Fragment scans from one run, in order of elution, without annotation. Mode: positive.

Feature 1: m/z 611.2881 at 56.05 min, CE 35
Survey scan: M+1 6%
strong (>30%): 398.2126 399.2221 449.1703 450.2454 579.1655
medium (5-30%): 195.0699 196.1639 197.1769 237.1548 365.4247 366.2146 367.2576 369.1857 370.2659 397.2225 436.2548 437.1531 438.2640 448.1627
weak (<5%): 236.2437 593.3892 594.3511

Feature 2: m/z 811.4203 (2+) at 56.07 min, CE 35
strong (>30%): 680.2388 736.7857 737.4459
medium (5-30%): 666.2031 680.9651 722.9709 728.0370 788.5922 793.2371 794.0121 1066.4421 1164.5168 1165.5234 1222.5212
weak (<5%): 995.5424 1166.5317

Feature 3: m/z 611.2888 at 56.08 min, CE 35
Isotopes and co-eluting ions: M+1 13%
strong (>30%): 397.2824 398.3121 399.3694 449.2280 450.2701 579.1738
medium (5-30%): 195.0376 196.0841 197.2353 365.3076 366.1750 367.2164 368.2534 369.1678 370.2210 437.0928 438.1996 448.2922
weak (<5%): 236.2840 406.3200 436.1716

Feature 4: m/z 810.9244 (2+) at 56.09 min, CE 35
strong (>30%): 680.0202 736.5441
medium (5-30%): 665.9647 680.9158 722.5798 728.0237 737.4006 788.0639 793.6613 1065.3621 1164.5227 1165.5947 1221.5386
weak (<5%): 792.8760 1066.4402 1222.6353

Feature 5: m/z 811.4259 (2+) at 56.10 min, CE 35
strong (>30%): 680.2756 736.7675 737.4655
medium (5-30%): 665.7925 666.5328 680.9673 722.7910 728.1110 788.5215 793.7476 802.1741 1066.5605 1164.4574 1165.5264 1166.5012 1222.5962
weak (<5%): 1065.4829

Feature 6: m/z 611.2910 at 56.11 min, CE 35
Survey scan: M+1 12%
strong (>30%): 397.2709 398.2246 399.2040 449.1976 450.2224 579.2042
medium (5-30%): 195.0490 196.1190 236.2328 237.1952 365.3583 366.2835 367.3068 369.2150 370.2304 437.1505 438.2350 448.1608 594.2577
weak (<5%): 368.2518 593.2808

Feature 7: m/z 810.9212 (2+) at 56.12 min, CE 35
strong (>30%): 680.0305 736.6012
medium (5-30%): 665.8582 666.6235 681.0151 722.6115 737.4263 788.0966 793.2643 1065.4673 1066.4174 1164.5430 1165.5398 1221.4055
weak (<5%): 1222.5923

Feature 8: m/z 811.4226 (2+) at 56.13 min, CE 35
strong (>30%): 680.2316 736.9171
medium (5-30%): 666.1968 680.9734 722.8353 737.9457 788.6697 794.0703 1066.3478 1164.5232 1165.5662 1166.5488 1222.5844
weak (<5%): 793.2510 802.0370

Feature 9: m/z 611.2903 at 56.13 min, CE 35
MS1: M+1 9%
strong (>30%): 398.2387 399.2206 449.2310 450.2548 579.3034
medium (5-30%): 194.9930 196.0871 236.1739 237.1353 366.2578 367.2599 369.1389 370.1762 397.2090 437.1968 438.3151 448.2209 578.6473 593.2825 594.3198
weak (<5%): 365.2079 368.2518 436.1696

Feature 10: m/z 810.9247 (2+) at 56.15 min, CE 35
strong (>30%): 736.5626
medium (5-30%): 666.0402 679.7733 680.4877 722.6201 727.9599 737.3777 788.0644 793.1691 1065.4070 1164.5073 1165.5449 1221.4318
weak (<5%): 1222.6863

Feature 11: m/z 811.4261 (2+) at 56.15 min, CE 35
strong (>30%): 680.3755 736.7754 737.4737
medium (5-30%): 666.1920 722.8124 723.5181 788.3232 789.1011 793.5969 1065.5906 1066.5308 1164.4985 1165.5222 1166.5872 1222.4783
weak (<5%): 666.9587

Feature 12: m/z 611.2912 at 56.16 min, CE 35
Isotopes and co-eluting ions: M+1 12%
strong (>30%): 397.2382 398.3040 399.2825 449.1971 450.2305 579.1910
medium (5-30%): 195.0606 196.1470 365.1906 366.2001 367.2206 368.2179 369.2935 370.2611 436.2388 437.1959 438.2487 448.2433
weak (<5%): 197.1192 236.1621 593.2512

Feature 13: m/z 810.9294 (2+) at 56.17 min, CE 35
strong (>30%): 680.0761 736.3433 737.0627 788.0676 1164.4696
medium (5-30%): 666.0471 681.0364 722.5506 727.8456 793.1039 793.8370 801.7097 994.4932 1065.4194 1066.4340 1165.5000 1221.4873 1222.5505
weak (<5%): 671.4383 723.4450 788.9819 1166.5376

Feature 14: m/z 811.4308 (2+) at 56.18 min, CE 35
strong (>30%): 680.2609 737.0130
medium (5-30%): 666.1345 681.0926 722.9149 736.3514 737.9826 788.5592 793.7336 1066.4160 1164.5586 1165.5610 1222.4984
weak (<5%): 1065.2852 1166.4785

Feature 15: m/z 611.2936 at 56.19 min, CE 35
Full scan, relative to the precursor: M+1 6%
strong (>30%): 397.3212 398.2929 399.2964 449.2468 450.2387 579.3442
medium (5-30%): 195.1851 196.1284 197.2389 236.1522 237.1626 365.2328 366.2509 367.2792 369.2468 370.1641 436.1244 437.1525 438.2365 448.3163 594.3367
weak (<5%): 368.1697 562.0728 578.6046

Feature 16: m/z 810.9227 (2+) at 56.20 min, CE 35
strong (>30%): 679.7910 680.4178 736.5787
medium (5-30%): 665.9479 722.6161 727.7220 737.4152 788.0635 793.0607 994.5278 1065.4767 1164.5529 1165.5322 1221.5186
weak (<5%): 788.9807 801.5099 1222.5361

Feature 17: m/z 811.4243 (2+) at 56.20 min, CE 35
strong (>30%): 680.3680 736.7841 737.4840
medium (5-30%): 666.4006 722.9461 728.0567 788.3672 793.8129 802.1877 1065.5514 1066.4812 1164.4918 1165.5101 1166.4486 1222.6052
weak (<5%): 681.4340 789.2282 1223.5216

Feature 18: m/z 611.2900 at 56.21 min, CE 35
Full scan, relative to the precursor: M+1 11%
strong (>30%): 397.2207 398.2424 399.3060 449.2651 450.2460 579.2443
medium (5-30%): 194.9982 196.1162 197.1805 237.1901 365.1937 366.2952 367.3372 369.2952 370.2927 436.4294 437.2216 438.2794 448.2382 593.2769 594.3209
weak (<5%): 236.1909 368.4276 578.5254

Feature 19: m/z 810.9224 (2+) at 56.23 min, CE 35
strong (>30%): 736.5858
medium (5-30%): 666.0449 679.7980 680.4476 722.6197 727.6528 737.3980 788.0576 793.1187 1065.3984 1164.5223 1165.5099 1221.4922
weak (<5%): 801.6178 1222.6636

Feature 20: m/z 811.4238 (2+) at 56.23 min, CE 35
strong (>30%): 680.5618 736.7805 737.4849
medium (5-30%): 666.4844 679.8640 722.7258 723.5993 788.3530 789.0681 793.6237 1066.5295 1164.4591 1165.5231 1166.5875 1222.4984
weak (<5%): 1065.4684

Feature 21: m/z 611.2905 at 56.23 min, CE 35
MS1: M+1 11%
strong (>30%): 397.2543 398.3200 399.2808 449.2196 450.1883 579.2637
medium (5-30%): 195.0578 196.0947 236.2381 237.2409 366.3169 367.2936 369.2554 370.1955 436.3727 437.2524 438.3121 448.2566 594.2402
weak (<5%): 197.1127 365.3134 368.2293 593.2531

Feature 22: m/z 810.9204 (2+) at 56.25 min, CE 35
strong (>30%): 679.8351 680.4687 736.3170 736.9734
medium (5-30%): 308.2688 456.1805 666.0334 722.6028 727.7025 788.0257 788.8561 793.6060 801.6611 994.3655 1065.4182 1066.5198 1164.5762 1165.5526 1166.5370 1221.6060 1222.5721
weak (<5%): 792.7477

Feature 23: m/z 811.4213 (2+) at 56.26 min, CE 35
strong (>30%): 680.2420 736.7685 737.4984
medium (5-30%): 666.4490 681.0062 723.0358 728.0986 788.3203 788.9985 793.5726 801.8771 1065.4258 1066.4817 1164.9717 1165.6350 1166.5469 1222.4521

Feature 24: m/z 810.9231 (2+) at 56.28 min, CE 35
strong (>30%): 680.0497 736.6033
medium (5-30%): 666.0682 680.9231 722.6115 737.5283 788.0695 793.2101 1065.5227 1066.5554 1164.5034 1165.6425 1221.5554
weak (<5%): 727.7305 1222.5951

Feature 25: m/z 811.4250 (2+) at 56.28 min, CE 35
strong (>30%): 680.3469 736.7556
medium (5-30%): 666.5447 722.9760 728.0507 737.4886 788.3659 789.0610 793.7651 1066.4985 1164.5063 1165.5349 1166.5457 1222.5103
weak (<5%): 681.4559 801.9974

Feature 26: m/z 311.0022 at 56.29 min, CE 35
strong (>30%): 245.1268 247.0390 269.0113 283.0021
medium (5-30%): 203.0456 204.0614 205.1051 210.1260 246.0244 248.0507 268.0396 281.9927
weak (<5%): 178.0748 209.1443

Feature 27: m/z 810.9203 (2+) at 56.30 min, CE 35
strong (>30%): 680.0590 736.2946 736.9476 1164.5051
medium (5-30%): 666.0875 680.9085 722.3448 723.0410 787.7985 788.4246 793.0859 793.9028 994.3735 1065.5635 1165.4861 1221.5574 1222.5140
weak (<5%): 308.1553 727.5622 728.3414

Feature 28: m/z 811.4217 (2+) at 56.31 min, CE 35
strong (>30%): 680.2380 736.7762
medium (5-30%): 666.1269 681.0101 723.0052 737.4566 788.5055 793.2895 793.9870 1066.4708 1164.4883 1165.5376 1222.5421
weak (<5%): 666.8695 728.4307 1065.3906 1166.4840

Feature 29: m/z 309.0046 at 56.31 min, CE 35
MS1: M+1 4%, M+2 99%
strong (>30%): 245.0799 266.8992 281.0236
medium (5-30%): 201.9706 203.0698 209.1316 210.2153 244.1735 246.0655 265.9217 280.0958
weak (<5%): 175.9874

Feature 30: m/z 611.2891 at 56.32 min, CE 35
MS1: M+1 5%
strong (>30%): 397.2375 398.2674 399.2551 449.2824 450.2989 579.3034
medium (5-30%): 195.0460 196.0801 197.1244 237.2184 366.1520 367.3228 370.2313 436.3371 437.2899 438.1979 448.2295 593.4332
weak (<5%): 365.1985 369.2802 578.5396

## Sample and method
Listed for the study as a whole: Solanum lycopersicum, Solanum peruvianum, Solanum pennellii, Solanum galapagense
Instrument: LTQ-FT (Thermo Fisher Scientific)
Sample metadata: organism: Solanum lycopersicum; cultivar: Micro-Tom; tissue: fruit
Project: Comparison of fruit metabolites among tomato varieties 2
